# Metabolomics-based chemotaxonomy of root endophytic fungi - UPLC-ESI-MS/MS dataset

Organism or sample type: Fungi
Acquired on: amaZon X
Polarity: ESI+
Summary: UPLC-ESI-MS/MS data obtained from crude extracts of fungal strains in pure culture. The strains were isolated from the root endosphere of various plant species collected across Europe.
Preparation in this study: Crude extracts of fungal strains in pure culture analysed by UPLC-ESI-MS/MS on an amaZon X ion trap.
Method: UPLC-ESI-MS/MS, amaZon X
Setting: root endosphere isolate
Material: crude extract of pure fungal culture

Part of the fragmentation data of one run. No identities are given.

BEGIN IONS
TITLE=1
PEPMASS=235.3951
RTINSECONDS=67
131.0865 19
144.1062 11
147.1043 15
151.0347 14
157.0487 34
159.1249 92
161.1277 27
175.1087 83
176.1636 20
179.1673 13
185.1075 35
189.0866 100
191.0949 76
193.1908 11
203.0886 33
207.0890 31
217.1141 33
219.0418 11
END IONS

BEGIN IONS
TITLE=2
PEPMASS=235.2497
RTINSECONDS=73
131.0681 14
139.0467 13
144.0939 12
147.0953 40
151.1335 12
157.1117 34
159.1079 100
161.0861 17
175.1324 44
176.0719 28
179.1070 11
185.0828 24
189.1065 62
191.0941 63
193.0833 24
203.0714 62
207.0970 27
217.0977 20
END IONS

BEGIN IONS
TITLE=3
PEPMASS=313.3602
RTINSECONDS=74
103.0982 37
109.0823 35
123.1299 30
125.1307 31
132.9755 25
137.1420 38
173.1703 24
219.2474 25
227.1576 26
257.2625 43
272.1677 22
281.1808 24
290.8347 33
293.2867 26
295.2350 32
296.0096 39
296.3491 100
311.3041 31
END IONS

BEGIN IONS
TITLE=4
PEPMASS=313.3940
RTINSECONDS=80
101.0464 17
109.1206 33
135.1054 19
239.2164 25
248.9327 14
252.8996 14
257.0816 46
267.0853 18
276.0635 14
289.9018 15
294.0349 45
294.8296 14
295.0447 16
296.0553 22
296.3362 100
297.2615 36
299.0980 17
308.1476 14
END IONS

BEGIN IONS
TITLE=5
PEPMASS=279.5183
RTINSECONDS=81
131.0830 19
149.0456 20
177.0837 25
180.1135 15
181.1549 24
204.8362 12
208.0208 13
209.0594 18
219.0353 100
219.9883 26
233.0792 13
233.9770 13
255.7600 17
257.0411 17
259.9985 35
261.0750 26
262.1520 20
277.8234 11
END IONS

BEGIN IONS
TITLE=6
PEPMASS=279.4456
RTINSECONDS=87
149.1743 20
159.0932 17
163.0040 12
177.0993 26
178.2072 14
180.0136 19
208.2363 40
209.1131 15
219.0558 100
220.1006 26
220.9618 11
231.9573 10
251.9139 16
252.7592 11
256.9480 18
260.0897 26
261.1429 26
263.7097 11
END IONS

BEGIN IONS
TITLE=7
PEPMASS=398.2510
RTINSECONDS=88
147.1751 39
253.1844 77
271.0429 44
271.2290 36
282.9960 37
307.0663 36
310.1061 55
311.0546 36
312.1309 62
337.2925 41
340.8936 33
362.8491 31
363.2310 100
364.1381 36
378.2389 52
379.1524 82
381.1365 37
382.1365 46
END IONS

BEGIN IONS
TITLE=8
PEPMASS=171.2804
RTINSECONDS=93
126.9593 37
140.9790 100
143.9594 46
145.8889 65
148.9230 45
150.9555 51
151.9348 50
153.0867 44
160.0534 55
168.1320 43
168.9384 37
END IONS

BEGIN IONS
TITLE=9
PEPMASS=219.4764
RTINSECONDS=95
107.0846 41
115.9905 48
121.0287 94
145.0290 39
149.1156 40
149.8662 32
173.0072 42
176.9331 36
189.0854 44
190.8689 39
195.8994 40
199.8654 36
200.9981 100
201.2271 42
201.9115 55
END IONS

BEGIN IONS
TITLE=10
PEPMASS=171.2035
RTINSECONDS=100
140.9944 15
148.9326 25
151.0695 100
END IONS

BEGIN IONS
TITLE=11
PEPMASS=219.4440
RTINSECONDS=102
117.9907 41
130.0067 100
132.9908 48
175.0204 47
176.8686 42
183.1384 91
189.1149 56
191.0404 73
199.1059 46
200.2120 43
201.1145 89
209.0252 46
END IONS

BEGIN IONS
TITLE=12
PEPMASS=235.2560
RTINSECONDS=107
119.1286 11
131.0583 15
133.1147 13
147.1439 30
151.1014 12
157.0915 39
159.1380 100
161.0708 14
175.0857 53
176.1080 34
185.0723 39
189.1319 64
191.0943 55
193.1302 26
203.1038 59
205.0640 16
207.0642 38
217.0662 31
END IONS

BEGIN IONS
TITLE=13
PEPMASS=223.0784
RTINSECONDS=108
111.1353 6
129.1469 7
133.1463 7
135.0531 7
147.0199 7
161.1388 8
163.1904 9
173.0626 9
177.1983 13
178.0709 8
178.9966 11
181.0976 100
191.0772 14
192.9842 19
203.1417 34
203.8525 5
204.1257 6
205.0695 58
END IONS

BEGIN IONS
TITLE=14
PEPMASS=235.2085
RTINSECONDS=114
131.1397 20
133.1334 13
139.0533 16
144.0398 17
147.1000 30
151.0739 11
157.1270 29
159.1149 100
161.0825 21
175.0739 48
176.0792 25
185.0982 40
189.0971 66
191.1182 57
193.1191 15
203.0754 61
207.0677 23
217.1328 26
END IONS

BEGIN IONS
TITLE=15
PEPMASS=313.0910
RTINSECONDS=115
109.1094 61
123.1349 27
137.0524 30
172.2134 33
177.0381 29
205.0548 45
218.9440 77
219.1846 44
237.1467 29
256.2979 29
257.2932 66
265.0641 58
276.0375 26
277.1234 36
294.1191 62
295.1353 100
301.9121 37
311.3013 29
END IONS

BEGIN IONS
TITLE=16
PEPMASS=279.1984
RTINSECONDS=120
135.1434 23
149.0032 24
181.0552 17
184.1443 29
189.9364 23
192.0379 19
208.0813 61
219.0190 100
220.0396 56
230.9822 23
233.0588 21
233.9885 23
243.1427 18
245.9225 18
252.2837 21
259.0579 61
260.1683 21
261.0623 58
END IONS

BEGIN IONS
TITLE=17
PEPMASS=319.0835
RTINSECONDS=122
151.1462 9
189.1308 11
211.0397 13
219.0133 73
221.0104 11
231.0426 35
245.0769 13
249.0132 12
257.0864 10
265.0144 9
267.0464 16
283.0674 76
290.0931 10
294.3673 11
299.1392 43
300.2388 27
301.1332 100
302.0919 24
END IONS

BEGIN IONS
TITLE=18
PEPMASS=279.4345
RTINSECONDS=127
109.1497 12
123.1044 11
137.0462 14
149.1214 37
151.0574 11
191.0782 14
208.0957 46
219.0040 100
219.9625 25
220.1494 11
233.0582 21
237.0164 14
240.0185 15
243.0953 25
250.9542 13
253.8343 13
261.1461 37
263.9794 16
END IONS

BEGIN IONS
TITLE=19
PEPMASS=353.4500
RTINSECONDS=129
219.0299 24
234.0826 7
238.0767 5
252.9927 4
288.0302 7
288.9032 4
294.8874 4
297.8049 4
307.1055 100
308.1148 15
323.9562 4
334.0966 30
335.1191 11
335.9760 9
336.1970 5
337.0377 4
343.1113 5
351.7745 6
END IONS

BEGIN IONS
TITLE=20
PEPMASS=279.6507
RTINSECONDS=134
121.1250 21
123.1617 13
149.1303 20
159.1021 13
173.0125 14
175.9755 15
180.1782 13
189.9897 14
205.1555 16
208.1837 47
209.1471 15
219.0326 100
220.0715 60
233.0914 26
250.9171 22
257.0181 21
261.1859 51
265.0015 16
END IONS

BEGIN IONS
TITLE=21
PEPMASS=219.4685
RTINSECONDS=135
101.0031 31
119.0530 39
128.9906 29
131.0851 34
133.0530 42
135.0558 35
168.0529 45
175.0843 38
177.1456 40
183.1270 49
191.0226 100
199.1000 53
200.8931 55
201.1087 62
209.0913 54
END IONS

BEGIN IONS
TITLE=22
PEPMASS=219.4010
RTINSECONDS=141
107.1433 49
134.9908 32
142.0184 22
145.1054 31
159.1270 24
173.1188 74
175.0555 29
177.1442 35
189.2091 36
189.9905 27
191.0001 69
195.1395 24
199.0951 61
201.1506 100
END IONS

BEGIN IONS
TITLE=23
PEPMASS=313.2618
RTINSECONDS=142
150.0625 76
151.0207 67
177.2115 33
179.1465 41
199.1468 33
219.0281 79
221.2621 30
236.0513 35
237.1638 37
238.9780 39
257.1860 54
265.1775 39
293.1105 43
294.3116 57
295.1451 100
295.9317 30
296.2402 52
297.8309 30
END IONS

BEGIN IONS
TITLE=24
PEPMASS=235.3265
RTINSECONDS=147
131.0717 15
139.0604 18
144.1291 15
147.1442 17
151.1081 13
157.1314 38
159.1185 97
161.0748 15
175.1089 60
176.0873 35
185.1126 43
189.1122 100
189.9819 15
191.1351 67
193.1528 12
203.0671 54
207.0576 28
217.0435 24
END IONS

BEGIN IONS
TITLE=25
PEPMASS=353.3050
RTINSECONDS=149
215.0158 3
218.9866 9
239.0169 3
307.1043 38
308.0909 6
317.0227 14
317.9480 2
334.1725 10
334.9908 100
335.9940 8
350.3041 4
END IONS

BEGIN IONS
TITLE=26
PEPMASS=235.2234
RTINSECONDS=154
119.1185 13
131.1030 17
147.1068 34
151.1301 26
157.1058 40
159.1042 100
161.0875 18
175.1078 60
176.1023 48
185.0752 37
189.1262 59
191.1193 52
193.0973 15
203.0947 44
205.1022 12
206.9588 27
217.0323 25
218.9714 18
END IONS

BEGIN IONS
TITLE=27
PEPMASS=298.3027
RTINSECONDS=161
201.1360 11
219.1645 6
261.0919 2
262.1811 14
263.1043 2
279.0939 3
280.1675 100
281.1811 12
END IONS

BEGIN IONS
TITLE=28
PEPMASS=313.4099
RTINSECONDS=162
109.1501 21
111.1479 36
165.1854 23
187.9937 20
197.0474 22
201.0081 24
257.1826 43
259.1660 25
275.9514 22
280.9637 25
290.1310 39
294.1400 35
295.1590 64
296.2872 100
299.0432 19
301.0886 23
302.7436 39
310.9295 30
END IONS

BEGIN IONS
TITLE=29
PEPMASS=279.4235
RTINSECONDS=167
133.1469 10
145.0873 16
146.9388 10
165.0481 11
190.0214 13
191.1051 17
205.1085 23
208.0346 23
208.2320 14
219.0324 100
220.0036 29
232.9831 18
233.9963 13
237.7325 16
251.2944 10
259.0739 11
260.0021 26
261.0229 44
END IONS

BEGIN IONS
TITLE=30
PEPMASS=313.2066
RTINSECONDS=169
109.0079 37
135.1108 34
137.0716 43
145.0703 30
173.1094 32
196.9982 34
218.9828 92
220.0335 33
257.0890 35
265.1010 44
280.7524 30
284.1380 35
293.0508 100
295.1982 52
296.3169 57
302.9913 38
309.3407 27
311.3344 28
END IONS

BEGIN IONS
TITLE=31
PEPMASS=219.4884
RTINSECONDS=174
143.0340 85
173.9655 69
175.1152 65
185.1155 67
187.1272 69
190.9966 100
192.0260 77
217.9281 75
END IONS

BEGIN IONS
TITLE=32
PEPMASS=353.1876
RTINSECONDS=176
216.0536 2
219.0150 15
307.0919 100
308.0635 3
315.8422 3
316.9625 8
333.0748 4
334.1129 15
335.0004 70
336.0922 5
343.0634 3
END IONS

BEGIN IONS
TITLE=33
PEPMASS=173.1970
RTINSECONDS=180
131.0423 30
141.0073 100
141.9880 31
149.8229 3
152.9867 10
155.1468 48
END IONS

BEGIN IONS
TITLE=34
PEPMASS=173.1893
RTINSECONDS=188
132.0526 88
140.9687 100
153.1154 69
END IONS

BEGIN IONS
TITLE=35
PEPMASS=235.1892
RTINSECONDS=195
131.0901 28
139.0735 19
144.1057 18
147.0756 32
151.0349 25
157.1058 48
159.1254 97
161.1545 20
175.0774 85
176.1044 46
179.1119 17
185.1167 42
189.1223 100
191.1179 90
193.0661 24
203.0727 64
207.0809 45
217.0708 35
END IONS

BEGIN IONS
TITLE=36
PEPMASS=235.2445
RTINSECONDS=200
131.0752 18
144.1152 16
147.1153 36
157.1027 48
159.1149 100
161.1209 17
175.1143 57
176.1420 25
185.0674 50
189.1386 75
189.9290 17
191.0980 80
193.1424 26
203.0756 62
205.0498 15
207.1109 24
217.1036 31
219.0507 28
END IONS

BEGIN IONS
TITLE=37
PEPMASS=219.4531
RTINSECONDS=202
120.0514 91
161.0801 67
167.9541 38
172.9725 57
176.8982 66
177.2054 34
188.0840 32
189.0648 69
190.0573 33
191.0156 96
194.8544 41
201.1309 100
205.8968 32
217.8389 54
END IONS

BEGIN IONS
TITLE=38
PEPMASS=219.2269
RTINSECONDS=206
115.0782 35
121.0508 34
145.1650 65
146.0531 33
159.1786 38
161.1568 56
167.1156 68
183.1158 36
189.0997 82
191.0681 92
193.9903 31
200.1316 78
201.1687 100
209.9905 36
212.0854 36
END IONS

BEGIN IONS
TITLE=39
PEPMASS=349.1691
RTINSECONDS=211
230.9983 32
236.0076 33
240.8443 31
271.8828 31
288.9397 38
305.1765 46
308.0984 36
311.0870 40
315.1600 32
320.1704 42
327.9617 39
328.9311 62
329.1691 100
329.9963 52
331.1400 79
332.1951 30
336.0773 32
337.9747 32
END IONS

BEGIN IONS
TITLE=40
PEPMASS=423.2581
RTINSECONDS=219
157.1019 65
291.1612 40
334.1767 34
363.0959 36
376.1585 30
379.2341 60
381.0208 35
384.9484 30
386.0462 47
386.3682 33
396.0588 32
403.1206 100
404.0600 97
404.4833 38
404.9595 60
406.0880 73
407.1443 58
415.4156 45
END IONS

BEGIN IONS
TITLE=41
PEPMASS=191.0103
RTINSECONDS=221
100.0845 46
119.0352 73
148.9899 38
149.8319 32
167.2078 42
173.1282 100
174.9103 41
180.0219 49
188.9361 40
END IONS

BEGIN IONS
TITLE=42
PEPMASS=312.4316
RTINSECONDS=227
117.1113 7
145.0745 56
146.0693 5
175.1511 4
176.0598 4
177.0327 100
178.0210 13
188.0384 64
188.9580 3
206.0305 2
295.0416 3
END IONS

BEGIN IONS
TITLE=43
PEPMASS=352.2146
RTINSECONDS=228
157.1771 17
214.9159 18
219.0535 19
289.9593 17
290.1440 14
290.9735 15
307.1500 100
314.9831 17
322.7581 15
329.8072 16
330.9864 29
331.7316 17
332.0465 25
333.0991 26
334.1230 50
334.7758 32
335.0493 45
343.0530 13
END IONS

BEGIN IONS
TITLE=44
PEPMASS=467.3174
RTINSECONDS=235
332.1017 90
340.1493 47
404.0435 45
411.8660 57
417.1620 48
423.2412 82
425.1777 76
429.1334 47
430.1258 56
431.1573 86
431.9552 75
437.9037 51
447.9907 57
448.2785 67
448.9118 76
449.4987 60
450.0836 45
451.0630 100
END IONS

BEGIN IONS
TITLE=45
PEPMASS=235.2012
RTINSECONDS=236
131.1450 40
147.1018 43
157.0642 44
159.1146 97
161.1227 14
162.0605 12
164.9817 14
174.1039 12
175.1219 60
176.1977 40
185.0620 58
189.1106 100
191.1160 93
193.1364 26
203.0648 57
207.0659 45
217.0466 19
218.9713 15
END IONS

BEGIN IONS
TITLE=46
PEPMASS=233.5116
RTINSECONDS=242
118.0871 10
145.1151 24
146.9539 31
149.1076 11
156.0174 100
163.1155 40
203.9590 49
213.1156 33
214.2289 77
214.9870 95
215.1954 9
END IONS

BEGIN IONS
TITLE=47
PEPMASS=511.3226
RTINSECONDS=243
226.0530 26
284.9680 24
339.0850 36
375.0218 29
379.1804 31
420.2284 27
449.1998 23
455.0217 30
467.1886 100
469.2735 37
472.9474 50
473.2507 27
478.9331 49
491.0735 27
492.2122 40
493.0325 30
500.3537 23
503.5450 34
END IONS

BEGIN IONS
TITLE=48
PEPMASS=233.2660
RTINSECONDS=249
140.9283 25
147.0316 23
157.0780 47
159.1082 20
175.0203 66
175.8690 16
185.1305 15
187.1195 15
191.0011 68
192.8968 14
197.0218 22
201.1780 16
203.0419 38
204.0858 40
204.9933 19
213.2041 25
215.0358 100
219.0570 31
END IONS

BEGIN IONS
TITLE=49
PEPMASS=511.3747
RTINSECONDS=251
260.8654 48
420.9012 47
449.0297 69
449.4532 47
450.0402 50
467.1246 79
469.1148 49
474.9087 100
475.8889 54
482.9098 62
488.9907 48
491.9758 85
492.8812 51
493.1671 89
494.0764 64
494.3118 47
500.7657 57
501.1774 46
END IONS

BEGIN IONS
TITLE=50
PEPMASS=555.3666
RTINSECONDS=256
271.8923 39
306.9852 46
379.1044 43
425.1026 51
426.1326 42
491.1758 75
493.7988 50
508.4001 48
509.1397 53
511.2217 100
519.0468 45
521.7094 40
527.5532 62
535.6468 40
536.0183 91
537.2704 81
538.0692 80
539.0906 50
END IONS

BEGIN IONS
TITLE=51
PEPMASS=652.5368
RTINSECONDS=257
244.0729 88
245.0285 9
245.1609 5
246.1192 3
380.8345 3
381.2721 5
409.2586 17
440.2070 100
441.1793 11
441.4311 3
570.5228 4
589.2863 4
606.8029 4
607.4344 5
615.1998 5
615.8557 4
616.0864 4
632.8552 13
END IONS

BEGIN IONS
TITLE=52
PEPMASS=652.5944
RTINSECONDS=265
244.0926 66
245.0682 20
409.1688 16
427.2185 28
440.2195 100
441.1620 32
535.2601 8
577.2936 9
605.1740 9
605.9221 9
606.2507 8
614.9521 15
615.2515 12
615.9290 11
621.3217 8
633.8318 16
635.1488 9
635.8964 10
END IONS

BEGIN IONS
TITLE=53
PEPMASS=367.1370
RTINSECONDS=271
317.0195 57
318.0257 12
334.9819 100
335.9968 16
348.9948 10
350.0179 2
END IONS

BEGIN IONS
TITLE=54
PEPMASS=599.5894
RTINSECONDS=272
389.0545 100
390.0508 26
432.2252 47
449.2049 25
513.9105 23
553.9130 28
564.0091 23
565.0691 25
570.1897 25
573.4237 36
580.6403 25
580.9724 56
581.4083 25
581.8653 44
582.3293 22
586.9604 22
590.4880 21
591.9119 27
END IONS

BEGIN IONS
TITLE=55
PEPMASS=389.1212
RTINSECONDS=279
157.0510 15
219.0208 20
220.0185 6
254.9907 100
255.9889 8
268.9418 10
285.0408 5
327.0315 5
328.9695 10
347.0900 6
350.8044 3
357.0336 6
358.0223 8
362.1230 8
369.1159 4
371.0983 41
371.9800 4
372.1547 4
END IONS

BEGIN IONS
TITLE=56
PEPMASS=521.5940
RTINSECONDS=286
165.1512 13
214.0412 15
215.0266 11
232.0657 20
358.0266 11
389.0110 19
460.2051 27
473.7536 11
474.9771 10
483.9891 12
485.1014 10
487.0530 12
490.1447 11
502.0605 17
503.1810 100
504.1672 60
505.1599 20
506.2072 61
END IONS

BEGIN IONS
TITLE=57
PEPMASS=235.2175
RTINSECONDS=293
119.0985 13
131.0965 11
139.0163 11
147.0949 12
157.1475 16
159.1493 51
165.0060 11
175.1407 32
176.1147 29
177.0939 18
185.0985 24
189.1228 44
191.1007 100
203.0856 33
207.0305 12
215.1837 9
216.0403 11
217.0984 32
END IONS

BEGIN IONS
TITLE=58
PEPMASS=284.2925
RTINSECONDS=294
128.0855 5
139.1150 4
157.1140 12
167.8730 3
184.0601 6
199.1120 100
200.1530 9
208.0807 6
213.1058 8
223.1012 6
237.2646 5
241.9956 3
243.8676 3
247.2314 14
248.8343 3
264.3047 3
265.2416 14
266.9683 27
END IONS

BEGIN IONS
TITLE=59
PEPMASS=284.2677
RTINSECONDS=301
121.0696 26
149.1916 23
164.1375 15
184.1049 17
197.9721 54
199.1305 85
213.0054 22
239.0643 19
241.1909 49
241.9693 29
247.2318 100
248.2171 16
263.9990 28
265.1177 77
265.3016 32
266.0229 31
266.2462 32
267.2075 27
END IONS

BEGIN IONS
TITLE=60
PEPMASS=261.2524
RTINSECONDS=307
163.0550 35
175.0675 23
187.0318 24
200.1468 29
201.1090 68
218.9882 71
223.0564 39
241.1556 100
242.1079 61
243.0523 72
END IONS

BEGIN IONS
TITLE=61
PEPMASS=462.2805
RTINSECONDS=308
228.9675 8
245.0881 9
301.6718 12
302.9025 6
304.7452 7
328.9596 6
399.0793 29
400.0769 9
424.9351 11
426.0405 9
427.1361 13
428.9241 6
429.1154 14
430.8036 7
445.0603 100
446.0598 36
454.1766 10
460.1462 7
END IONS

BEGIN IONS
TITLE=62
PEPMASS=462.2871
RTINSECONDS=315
188.0203 21
210.1360 24
232.0885 49
254.1220 27
325.0495 20
375.1464 23
397.1664 33
399.1659 22
414.1864 22
417.1750 24
442.0909 38
443.1360 50
444.0333 40
445.1013 100
445.3400 23
446.1763 71
451.7682 21
454.2143 55
END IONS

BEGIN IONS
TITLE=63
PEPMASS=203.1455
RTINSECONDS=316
145.1817 46
159.0879 100
159.8132 52
159.9966 29
184.0150 92
184.9890 39
201.1773 34
END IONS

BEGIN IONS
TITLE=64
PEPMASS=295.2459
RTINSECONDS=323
191.0856 43
191.2430 15
221.1077 13
223.1144 14
232.9818 25
234.2176 16
235.1381 13
236.0855 15
241.1786 14
248.9345 24
249.1423 24
259.1923 24
265.1159 100
275.1298 87
276.1264 39
277.1559 29
278.0410 13
284.0612 16
END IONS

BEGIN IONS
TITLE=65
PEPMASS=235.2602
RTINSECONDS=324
147.1244 31
151.0997 23
157.1491 20
159.1031 89
161.0795 16
163.0783 14
175.0834 29
176.1121 26
179.0915 13
185.1059 41
189.1278 100
191.0919 73
193.0557 32
203.0976 49
207.0892 21
215.0491 13
217.0878 47
219.0177 19
END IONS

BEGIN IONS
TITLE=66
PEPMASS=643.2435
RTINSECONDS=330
203.1006 7
209.1140 3
322.1585 8
323.2603 2
393.2323 2
411.2340 100
412.2189 15
536.3137 6
559.0240 2
588.2799 2
601.1041 2
602.7228 2
602.9830 2
607.0469 3
623.1931 15
624.1276 24
625.2547 26
626.2922 11
END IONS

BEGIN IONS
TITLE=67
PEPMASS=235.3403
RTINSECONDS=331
131.1434 29
147.1212 39
151.0964 16
157.1181 21
159.1265 90
161.0579 17
173.1416 14
175.0919 38
176.0587 21
185.0383 38
187.1857 13
189.1414 100
191.1050 43
193.1107 18
203.0496 42
207.1147 26
215.1190 17
217.1364 52
END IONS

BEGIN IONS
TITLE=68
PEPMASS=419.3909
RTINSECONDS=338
184.0679 7
355.0761 11
357.0780 9
359.0465 19
360.9580 9
365.1674 10
371.2440 7
372.1991 12
373.0927 17
383.1450 23
387.0240 12
390.9477 7
399.3136 13
400.1883 32
401.1076 100
402.1282 26
403.0923 13
404.0369 11
END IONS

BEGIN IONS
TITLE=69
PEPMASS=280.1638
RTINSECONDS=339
125.0170 16
145.0581 9
149.0566 10
155.0760 14
163.0579 12
169.0369 11
207.0450 10
208.0591 16
209.0402 12
217.0738 16
219.1084 57
220.0196 22
243.1135 12
245.0480 9
260.1178 19
261.1591 63
262.1852 100
263.2101 14
END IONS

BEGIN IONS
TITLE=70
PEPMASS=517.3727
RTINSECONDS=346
405.1945 16
427.0087 18
442.0784 17
457.1385 100
458.1422 32
469.3362 18
472.8658 24
475.0381 16
475.2848 16
480.1346 22
481.1407 39
485.3969 16
486.5092 39
488.0845 18
494.4971 20
498.9853 31
499.2244 26
500.2795 20
END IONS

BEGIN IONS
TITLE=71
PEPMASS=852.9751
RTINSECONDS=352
380.2594 3
398.3124 36
399.3142 7
706.4240 100
707.4085 50
708.4763 11
709.4199 2
END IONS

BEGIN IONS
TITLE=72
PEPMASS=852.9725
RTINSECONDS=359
380.2517 2
398.3449 28
399.3535 9
560.3922 2
706.4618 100
707.4009 57
708.4084 13
END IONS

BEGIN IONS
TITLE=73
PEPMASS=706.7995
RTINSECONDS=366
380.3189 12
398.3378 42
399.3360 13
515.9749 3
560.3369 100
561.3470 39
562.3328 12
563.5440 3
643.2494 3
645.0777 5
661.3238 4
668.0059 5
687.0051 4
687.2587 9
688.0358 6
688.4544 9
690.0385 4
694.8601 3
END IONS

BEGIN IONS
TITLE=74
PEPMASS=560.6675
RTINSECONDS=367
378.1171 11
380.3596 26
398.3024 100
399.3772 29
497.1825 18
515.0908 10
520.9258 10
524.1355 13
528.2307 13
529.0853 16
538.1389 10
541.0248 17
541.2819 15
541.9880 20
542.1735 13
543.0502 29
543.3628 15
544.1569 12
END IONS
